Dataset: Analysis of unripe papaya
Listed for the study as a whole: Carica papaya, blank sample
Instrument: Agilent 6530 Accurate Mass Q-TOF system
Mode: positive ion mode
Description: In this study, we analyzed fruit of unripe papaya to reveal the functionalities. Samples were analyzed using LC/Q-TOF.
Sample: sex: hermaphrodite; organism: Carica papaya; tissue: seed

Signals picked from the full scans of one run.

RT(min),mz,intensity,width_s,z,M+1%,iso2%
14.23,140.953,1.5e3,1,-,-,-
14.23,231.168,2.7e3,6,-,-,-
14.25,59.050,2.4e3,44,-,-,-
14.27,223.988,1.7e3,4,-,-,-
14.29,182.969,1.4e3,2,-,-,-
14.30,151.949,1.8e3,16,-,-,-
14.31,117.091,1.6e3,13,-,-,-
14.32,256.188,1.8e3,8,-,-,-
14.34,595.136,1.2e3,3,1,40,-
14.37,182.975,1.4e3,5,-,-,-
14.38,149.044,1.2e3,6,-,-,-
14.38,223.987,1.6e3,29,-,-,-
14.43,152.034,1.3e3,3,-,-,-
14.46,135.100,1.8e3,28,-,-,-
14.48,140.952,1.5e3,15,-,-,-
14.51,418.399,1.6e3,3,-,-,-
14.51,256.189,1.4e3,3,-,-,-
14.53,149.952,2.5e3,20,-,-,-
14.54,130.964,1.3e3,31,-,-,-
14.54,128.024,1.3e3,13,-,-,-
14.58,152.037,1.2e3,7,-,-,-
14.61,158.001,1.8e3,18,-,-,-
14.62,152.035,1.3e3,12,-,-,-
14.65,151.949,1.6e3,14,-,-,-
14.69,419.249,1.6e3,4,-,-,-
14.70,130.966,1.2e3,2,-,-,-
14.71,272.185,1.4e3,4,-,-,-
14.71,114.091,1.5e3,4,-,-,-
14.72,128.024,1.2e3,9,-,-,-
14.73,176.049,2.3e3,5,-,-,-
14.73,351.100,3.4e3,4,1,22,-
14.73,367.076,2.6e3,4,-,-,-
14.74,112.008,1.6e3,2,-,-,-
14.74,167.069,1.3e3,3,-,-,-
14.75,221.127,2.6e3,7,-,-,-
14.75,184.039,1.4e3,2,-,-,-
14.75,128.027,1.2e3,2,-,-,-
14.75,149.045,1.3e3,10,-,-,-
14.76,151.949,1.5e3,13,-,-,-
14.77,182.974,1.2e3,6,-,-,-
14.80,158.001,2.0e3,8,-,-,-
14.82,140.955,1.2e3,5,-,-,-
14.82,276.142,1.2e3,2,-,-,-
14.84,135.101,1.5e3,26,-,-,-
14.87,182.967,1.4e3,2,-,-,-
14.90,412.275,1.3e3,2,-,-,-
14.90,168.049,2.7e3,12,-,-,-
14.90,412.279,1.2e3,2,-,-,-
14.92,130.964,1.3e3,18,-,-,-
14.92,182.970,1.3e3,2,-,-,-
14.94,112.006,2.3e3,18,-,-,-
14.96,151.948,1.4e3,12,-,-,-
14.96,419.246,1.2e3,2,-,-,-
14.96,295.135,1.2e3,6,-,-,-
14.97,312.162,2.6e3,5,-,-,-
14.98,152.038,1.2e3,2,-,-,-
14.98,300.197,1.2e3,3,-,-,-
14.99,128.025,1.4e3,3,-,-,-
14.99,139.038,1.4e3,3,-,-,-
15.00,140.953,1.2e3,10,-,-,-
15.03,182.973,1.3e3,2,-,-,-
15.13,223.987,1.5e3,12,-,-,-
15.14,135.100,1.2e3,11,-,-,-
15.15,130.963,1.3e3,16,-,-,-
15.16,131.161,1.3e3,4,-,-,-
15.17,140.953,1.3e3,6,-,-,-
15.20,149.045,1.2e3,5,-,-,-
15.21,143.000,2.7e3,65,-,-,-
15.22,158.001,1.9e3,20,-,-,-
15.22,128.024,1.3e3,13,-,-,-
15.23,149.952,2.5e3,35,-,-,-
15.23,153.031,1.2e3,3,-,-,-
15.23,152.035,1.2e3,15,-,-,-
15.26,223.987,1.6e3,9,-,-,-
15.30,122.964,1.9e3,27,-,-,-
15.33,140.952,1.3e3,6,-,-,-
15.34,254.173,2.4e3,3,-,-,-
15.38,197.078,1.3e3,2,-,-,-
15.40,168.049,3.2e3,32,-,-,-
15.40,140.954,1.4e3,3,-,-,-
15.42,112.006,2.1e3,64,-,-,-
15.44,223.986,1.5e3,4,-,-,-
15.47,128.023,1.7e3,7,-,-,-
15.47,135.101,1.2e3,9,-,-,-
15.48,140.951,1.8e3,2,-,-,-
15.49,140.954,1.3e3,19,-,-,-
15.50,182.972,1.2e3,2,-,-,-
15.51,376.161,2.0e3,3,-,-,-
15.51,376.156,2.2e3,2,-,-,-
15.52,158.002,1.8e3,15,-,-,-
15.52,392.188,2.2e3,3,-,-,-
15.52,213.111,1.5e3,4,-,-,-
15.52,397.144,1.5e3,5,-,-,-
15.53,158.964,3.4e3,50,-,-,-
15.54,254.174,1.2e3,3,-,-,-
15.55,182.974,1.2e3,1,-,-,-
15.57,152.070,3.0e3,3,-,-,-
15.57,314.122,1.6e3,5,-,-,-
15.59,152.068,3.4e3,4,1,16,-
15.60,336.103,1.9e3,4,-,-,-
15.62,111.010,1.9e3,6,-,-,-
15.62,223.988,1.5e3,9,-,-,-
15.63,114.091,1.9e3,25,-,-,-
15.64,344.224,2.7e3,4,-,-,-
15.69,404.152,1.9e3,4,-,-,-
15.70,371.146,1.5e3,2,-,-,-
15.70,225.074,1.3e3,3,-,-,-
15.70,223.992,1.6e3,4,-,-,-
15.70,225.079,1.3e3,3,-,-,-
15.71,530.108,1.2e3,6,-,-,-
15.71,122.962,1.5e3,3,-,-,-
15.71,151.949,1.3e3,12,-,-,-
15.71,152.035,1.2e3,3,-,-,-
15.72,508.127,2.0e3,6,-,-,-
15.73,149.044,1.8e3,33,-,-,-
15.75,344.229,2.5e3,1,-,-,-
15.75,392.069,1.2e3,7,-,-,-
15.76,223.987,1.8e3,18,-,-,-
15.76,192.064,1.8e3,8,-,-,-
15.76,151.947,1.3e3,2,-,-,-
15.76,371.143,2.1e3,5,-,-,-
15.77,111.010,2.0e3,9,-,-,-
15.77,283.073,1.9e3,5,-,-,-
15.79,376.097,3.4e3,4,1,17,-
15.79,158.003,1.4e3,2,-,-,-
15.81,182.972,1.3e3,5,-,-,-
15.83,149.045,1.9e3,8,-,-,-
15.83,140.954,1.2e3,15,-,-,-
15.86,223.991,1.2e3,2,-,-,-
15.87,208.133,2.9e3,5,-,-,-
15.87,149.049,1.8e3,3,-,-,-
15.88,227.089,2.8e3,4,-,-,-
15.88,227.092,2.9e3,2,-,-,-
15.89,407.176,1.7e3,3,-,-,-
15.89,137.061,1.3e3,5,-,-,-
15.90,293.097,1.7e3,4,-,-,-
15.90,137.057,1.3e3,4,-,-,-
15.90,143.004,2.1e3,2,-,-,-
15.91,321.092,1.2e3,4,-,-,-
15.91,151.949,1.2e3,9,-,-,-
15.92,288.143,3.6e3,5,-,-,-
15.92,309.073,1.6e3,5,-,-,-
15.92,130.964,1.2e3,20,-,-,-
15.93,188.092,1.2e3,10,-,-,-
15.95,122.963,1.9e3,45,-,-,-
15.95,158.001,1.3e3,5,-,-,-
15.95,111.009,2.0e3,32,-,-,-
15.98,316.213,1.8e3,2,-,-,-
15.98,182.968,1.2e3,2,-,-,-
15.99,168.049,3.1e3,25,-,-,-
16.02,579.146,1.9e3,4,1,37,-
16.03,182.974,1.3e3,3,-,-,-
16.03,149.952,2.1e3,48,-,-,-
16.03,223.987,1.8e3,16,-,-,-
16.03,140.951,1.2e3,2,-,-,-
16.04,149.044,2.2e3,14,-,-,-
16.04,246.178,2.0e3,7,-,-,-
16.06,130.961,1.2e3,3,-,-,-
16.09,140.953,1.3e3,2,-,-,-
16.12,441.142,2.2e3,5,-,-,-
16.13,143.000,2.4e3,36,-,-,-
16.13,122.963,1.6e3,16,-,-,-
16.13,182.972,1.2e3,4,-,-,-
16.15,151.949,1.4e3,17,-,-,-
16.19,246.177,2.8e3,4,-,-,-
16.19,188.090,1.4e3,4,-,-,-
16.19,140.953,1.3e3,8,-,-,-
16.20,245.183,1.8e3,5,-,-,-
16.21,128.025,1.2e3,9,-,-,-
16.22,491.342,1.7e3,2,-,-,-
16.22,336.207,1.3e3,2,2,47,-
16.22,372.199,1.9e3,3,1,29,-
16.22,192.063,1.2e3,2,-,-,-
16.23,188.093,1.6e3,16,-,-,-
16.24,243.121,1.3e3,2,-,-,-
16.24,388.257,2.1e3,2,-,-,-
16.27,319.206,1.4e3,6,-,-,-
16.27,283.112,1.2e3,1,-,-,-
16.27,243.122,2.3e3,1,-,-,-
16.27,261.128,1.5e3,1,-,-,-
16.27,225.110,1.4e3,2,-,-,-
16.29,267.078,1.5e3,5,-,-,-
16.29,152.035,2.5e3,2,-,-,-
16.29,317.043,2.1e3,10,-,-,-
16.30,158.004,2.0e3,12,-,-,-
16.30,138.512,1.3e3,9,-,-,-
16.31,289.027,2.8e3,8,-,-,-
16.31,756.136,2.4e3,2,-,-,-
16.31,386.559,1.2e3,6,-,-,-
16.31,643.094,1.2e3,4,-,-,-
16.31,160.045,1.8e3,7,-,-,-
16.31,524.052,1.4e3,5,-,-,-
16.32,171.990,3.0e3,7,-,-,-
16.32,152.036,2.8e3,8,-,-,-
16.32,142.533,1.8e3,5,-,-,-
16.32,241.078,1.7e3,5,-,-,-
16.32,765.118,1.6e3,2,-,-,-
16.32,537.046,1.6e3,4,-,-,-
16.32,274.091,1.4e3,8,-,-,-
16.32,143.029,1.3e3,6,-,-,-
16.32,539.042,1.2e3,4,1,50,66
16.32,151.537,3.5e3,7,-,-,-
16.32,364.133,1.7e3,6,-,-,-
16.33,159.023,1.6e3,7,-,-,-
16.33,122.059,1.3e3,7,-,-,-
16.33,756.131,3.1e3,4,1,69,48
16.33,289.024,3.0e3,4,-,-,-
16.33,216.049,3.0e3,8,-,-,-
16.33,766.113,2.8e3,4,1,43,22
16.33,318.080,2.3e3,8,-,-,-
16.33,765.111,2.0e3,5,-,-,-
16.33,788.083,1.8e3,6,1,64,47
16.33,505.089,1.6e3,4,1,48,-
16.33,232.026,1.6e3,5,-,-,-
16.33,375.574,1.5e3,5,-,-,-
16.33,176.069,1.2e3,6,-,-,-
16.33,627.618,1.2e3,3,-,-,-
16.33,160.543,1.2e3,4,-,-,-
16.34,336.985,1.6e3,7,-,-,-
16.34,772.108,1.3e3,6,2,72,-
16.34,333.015,2.5e3,7,-,-,-
16.34,142.532,1.5e3,4,-,-,-
16.34,278.024,1.5e3,3,-,-,-
16.35,192.064,3.1e3,6,-,-,-
16.35,250.053,2.1e3,4,-,-,-
16.35,258.077,1.7e3,2,-,-,-
16.35,528.047,1.7e3,6,-,-,-
16.35,409.054,1.6e3,4,-,-,-
16.35,197.039,1.6e3,8,-,-,-
16.35,505.590,1.3e3,3,-,-,-
16.36,257.545,1.5e3,5,-,-,-
16.36,150.539,1.8e3,8,-,-,-
16.37,377.143,1.2e3,5,-,-,-
16.37,107.045,1.2e3,6,-,-,-
16.38,319.205,2.7e3,4,-,-,-
16.38,193.074,1.5e3,3,-,-,-
16.38,59.053,1.2e3,5,-,-,-
16.39,193.078,1.5e3,4,-,-,-
16.39,112.010,1.4e3,1,-,-,-
16.41,319.204,2.6e3,3,-,-,-
16.41,168.049,2.5e3,30,-,-,-
16.41,407.240,1.7e3,2,1,43,-
16.42,407.234,1.8e3,4,1,40,-
16.43,530.109,2.2e3,6,-,-,-
16.43,346.077,2.2e3,6,-,-,-
16.43,256.191,1.6e3,3,-,-,-
16.44,117.091,1.7e3,24,-,-,-
16.46,59.050,1.5e3,20,-,-,-
16.47,143.002,1.8e3,2,-,-,-
16.48,256.188,1.8e3,10,-,-,-
16.48,122.964,1.7e3,12,-,-,-
16.52,151.949,1.4e3,11,-,-,-
16.53,112.006,1.7e3,10,-,-,-
16.53,223.989,1.3e3,8,-,-,-
16.54,193.142,3.5e3,25,-,-,-
16.55,182.968,1.3e3,1,-,-,-
16.55,91.054,1.2e3,6,-,-,-
16.56,128.024,1.2e3,12,-,-,-
16.58,158.001,1.6e3,22,-,-,-
16.65,223.987,1.7e3,27,-,-,-
16.66,245.186,1.6e3,2,-,-,-
16.66,245.183,1.5e3,4,-,-,-
16.67,140.953,1.3e3,25,-,-,-
16.68,222.147,3.6e3,5,1,23,-
16.71,182.966,1.2e3,3,-,-,-
16.72,122.962,1.6e3,2,-,-,-
16.74,246.677,2.7e3,4,-,-,-
16.75,491.343,2.5e3,4,-,-,-
16.77,182.973,1.5e3,5,-,-,-
16.78,248.111,1.4e3,4,-,-,-
16.83,275.181,1.2e3,3,-,-,-
16.88,151.950,1.2e3,3,-,-,-
16.88,292.084,3.0e3,2,-,-,-
16.88,168.052,2.5e3,4,-,-,-
16.88,158.003,1.3e3,4,-,-,-
16.90,292.079,2.1e3,3,-,-,-
16.90,158.001,1.5e3,7,-,-,-
16.91,122.963,1.9e3,105,-,-,-
16.92,193.144,1.2e3,3,-,-,-
16.93,112.006,1.9e3,22,-,-,-
16.96,203.136,1.5e3,3,-,-,-
16.97,151.948,1.4e3,4,-,-,-
16.98,182.971,1.3e3,3,-,-,-
16.98,152.035,1.3e3,11,-,-,-
17.00,143.000,2.9e3,46,-,-,-
17.00,248.114,1.3e3,4,-,-,-
17.01,182.966,1.2e3,2,-,-,-
17.04,151.949,1.3e3,2,-,-,-
17.04,158.964,2.7e3,4,-,-,-
17.07,267.174,1.4e3,3,-,-,-
17.07,223.989,1.7e3,14,-,-,-
17.08,168.052,2.1e3,2,-,-,-
17.10,182.971,1.2e3,4,-,-,-
17.10,152.036,1.2e3,6,-,-,-
17.12,492.348,3.0e3,7,-,-,-
17.12,103.955,1.2e3,15,-,-,-
17.12,149.044,2.9e3,39,-,-,-
17.14,254.174,1.5e3,4,-,-,-
17.14,140.954,1.3e3,27,-,-,-
17.14,158.000,1.3e3,7,-,-,-
17.15,168.049,2.8e3,18,-,-,-
17.15,507.340,1.3e3,3,-,-,-
17.16,223.989,1.5e3,6,-,-,-
17.19,255.184,1.9e3,10,-,-,-
17.19,182.973,1.3e3,6,-,-,-
17.19,151.949,1.3e3,5,-,-,-
17.20,158.003,1.2e3,2,-,-,-
17.21,398.112,1.2e3,1,-,-,-
17.22,255.940,1.2e3,4,-,-,-
17.23,112.006,2.0e3,58,-,-,-
17.23,152.036,1.3e3,10,-,-,-
17.24,520.329,3.1e3,5,-,-,-
17.24,398.107,1.3e3,6,-,-,-
17.25,158.001,1.5e3,3,-,-,-
17.26,299.050,1.6e3,4,-,-,-
17.29,494.352,1.4e3,4,-,-,-
17.29,246.802,1.2e3,4,-,-,-
17.29,434.198,1.4e3,5,-,-,-
17.29,158.004,1.3e3,2,-,-,-
17.36,152.038,1.3e3,5,-,-,-
17.36,237.171,3.3e3,4,-,-,-
17.36,473.335,1.6e3,7,1,48,-
17.36,111.009,2.2e3,66,-,-,-
17.36,140.953,1.2e3,8,-,-,-
17.39,294.186,1.3e3,4,2,49,-
17.42,152.034,1.3e3,4,-,-,-
17.42,223.987,1.9e3,43,-,-,-
17.46,267.180,1.5e3,3,-,-,-
17.47,280.188,1.9e3,3,-,-,-
17.48,140.953,1.3e3,9,-,-,-
17.49,192.064,3.0e3,5,-,-,-
17.49,564.353,2.0e3,5,1,38,-
17.49,146.060,1.4e3,5,-,-,-
17.50,539.271,1.9e3,4,-,-,-
17.51,124.111,1.6e3,5,-,-,-
17.51,229.174,3.5e3,4,-,-,-
17.51,240.184,2.0e3,5,-,-,-
17.51,256.189,2.5e3,4,-,-,-
17.52,537.271,3.5e3,4,1,34,-
17.52,380.277,3.1e3,5,1,25,-
17.52,238.974,1.5e3,2,-,-,-
17.52,210.178,1.4e3,2,-,-,-
17.56,240.187,1.3e3,2,-,-,-
17.60,302.158,2.2e3,3,-,-,-
17.60,158.963,2.8e3,11,-,-,-
17.60,280.190,2.0e3,4,-,-,-
17.60,559.371,1.2e3,3,-,-,-
17.61,267.181,1.2e3,5,-,-,-
17.65,477.528,1.8e3,1,-,-,-
17.65,182.973,1.3e3,3,-,-,-
17.66,238.975,1.3e3,4,-,-,-
17.67,511.324,2.0e3,5,-,-,-
17.67,539.270,1.9e3,4,-,-,-
17.67,240.185,1.4e3,2,-,-,-
17.67,210.181,1.4e3,4,-,-,-
17.67,408.291,1.2e3,6,-,-,-
17.67,256.190,1.5e3,6,-,-,-
17.68,380.278,1.7e3,5,-,-,-
17.68,124.110,1.4e3,5,-,-,-
17.68,538.340,1.3e3,3,-,-,-
17.68,229.674,1.2e3,1,-,-,-
17.68,537.272,3.2e3,4,1,48,-
17.68,229.174,2.5e3,6,2,48,-
17.68,380.275,1.9e3,3,1,36,-
17.68,477.593,1.5e3,4,-,-,-
17.73,491.344,1.5e3,6,1,43,-
17.74,608.380,1.5e3,5,-,-,-
17.76,247.687,1.4e3,3,-,-,-
17.78,325.220,2.8e3,14,1,21,-
17.78,244.178,2.0e3,4,-,-,-
17.78,487.349,1.4e3,5,-,-,-
17.79,376.076,3.6e3,5,1,20,-
17.79,247.686,1.2e3,1,-,-,-
17.80,360.103,3.2e3,5,-,-,-
17.81,176.069,2.5e3,4,-,-,-
17.82,158.001,1.4e3,15,-,-,-
17.82,198.939,1.2e3,11,-,-,-
17.84,350.083,1.3e3,2,-,-,-
17.87,182.972,1.2e3,6,-,-,-
17.88,407.287,1.7e3,3,1,36,-
17.88,511.322,1.2e3,3,-,-,-
17.89,220.167,1.7e3,5,-,-,-
17.90,152.035,1.3e3,35,-,-,-
17.92,151.949,1.2e3,9,-,-,-
17.94,487.352,1.3e3,3,-,-,-
17.95,223.990,1.4e3,1,-,-,-
17.95,245.188,2.1e3,4,-,-,-
17.96,335.220,1.2e3,3,-,-,-
17.97,246.175,1.2e3,7,-,-,-
17.97,182.969,1.4e3,12,-,-,-
17.98,223.986,1.7e3,5,-,-,-
17.98,282.094,1.3e3,4,-,-,-
18.00,245.184,1.2e3,2,-,-,-
18.00,149.952,2.1e3,64,-,-,-
18.01,111.009,2.0e3,81,-,-,-
18.02,239.180,2.6e3,2,-,-,-
18.06,158.000,1.3e3,11,-,-,-
18.06,374.142,3.3e3,4,-,-,-
18.06,238.299,1.4e3,3,-,-,-
18.07,198.940,1.2e3,3,-,-,-
